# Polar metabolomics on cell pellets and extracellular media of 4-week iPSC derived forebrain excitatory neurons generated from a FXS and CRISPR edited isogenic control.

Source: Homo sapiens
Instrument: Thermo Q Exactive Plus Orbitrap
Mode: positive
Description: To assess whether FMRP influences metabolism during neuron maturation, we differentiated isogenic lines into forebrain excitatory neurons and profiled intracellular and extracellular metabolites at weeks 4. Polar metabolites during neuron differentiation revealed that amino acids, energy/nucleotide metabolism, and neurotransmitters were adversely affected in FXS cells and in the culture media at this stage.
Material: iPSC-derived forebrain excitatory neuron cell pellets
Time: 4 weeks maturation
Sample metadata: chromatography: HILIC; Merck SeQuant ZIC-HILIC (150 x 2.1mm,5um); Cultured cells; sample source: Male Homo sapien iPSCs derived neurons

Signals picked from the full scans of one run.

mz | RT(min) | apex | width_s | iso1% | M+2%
157.080 | 7.27 | 7.0e4 | 10 | - | -
259.190 | 7.27 | 4.9e4 | 16 | - | -
237.164 | 7.27 | 4.5e4 | 7 | - | -
167.154 | 7.30 | 2.9e5 | 17 | - | -
304.087 | 7.30 | 1.6e5 | 14 | - | -
116.144 | 7.30 | 1.6e5 | 26 | - | -
287.060 | 7.30 | 1.3e5 | 13 | - | -
111.067 | 7.30 | 5.5e4 | 17 | - | -
128.090 | 7.30 | 5.2e4 | 13 | - | -
262.129 | 7.32 | 7.7e5 | 14 | 12 | -
138.055 | 7.32 | 1.3e5 | 21 | - | -
146.060 | 7.32 | 5.1e4 | 11 | - | -
158.154 | 7.34 | 1.2e6 | 19 | 13 | -
120.056 | 7.34 | 1.2e5 | 17 | - | -
200.008 | 7.34 | 7.8e4 | 23 | - | -
222.098 | 7.34 | 6.3e4 | 31 | - | -
198.011 | 7.37 | 2.1e5 | 26 | - | -
165.077 | 7.37 | 1.1e5 | 27 | - | -
183.087 | 7.39 | 1.9e5 | 19 | - | -
156.984 | 7.39 | 1.6e5 | 24 | - | -
308.091 | 7.39 | 1.4e5 | 21 | - | -
289.041 | 7.39 | 1.3e5 | 11 | - | -
194.010 | 7.39 | 8.7e4 | 17 | - | -
127.062 | 7.39 | 8.3e4 | 34 | - | -
196.007 | 7.39 | 7.5e4 | 21 | - | -
212.212 | 7.39 | 5.2e4 | 10 | - | -
499.057 | 7.42 | 1.2e6 | 11 | - | -
444.057 | 7.42 | 1.1e6 | 13 | - | -
497.060 | 7.42 | 8.9e5 | 10 | - | -
177.044 | 7.42 | 8.4e5 | 10 | - | -
501.054 | 7.42 | 8.3e5 | 11 | - | -
179.041 | 7.42 | 7.7e5 | 13 | - | -
285.047 | 7.42 | 7.7e5 | 11 | - | -
342.044 | 7.42 | 6.3e5 | 10 | - | -
393.050 | 7.42 | 5.6e5 | 10 | - | -
283.050 | 7.42 | 5.3e5 | 10 | - | -
287.044 | 7.42 | 4.6e5 | 11 | - | -
503.051 | 7.42 | 4.2e5 | 11 | - | -
442.060 | 7.42 | 4.2e5 | 11 | - | -
395.048 | 7.42 | 3.6e5 | 10 | - | -
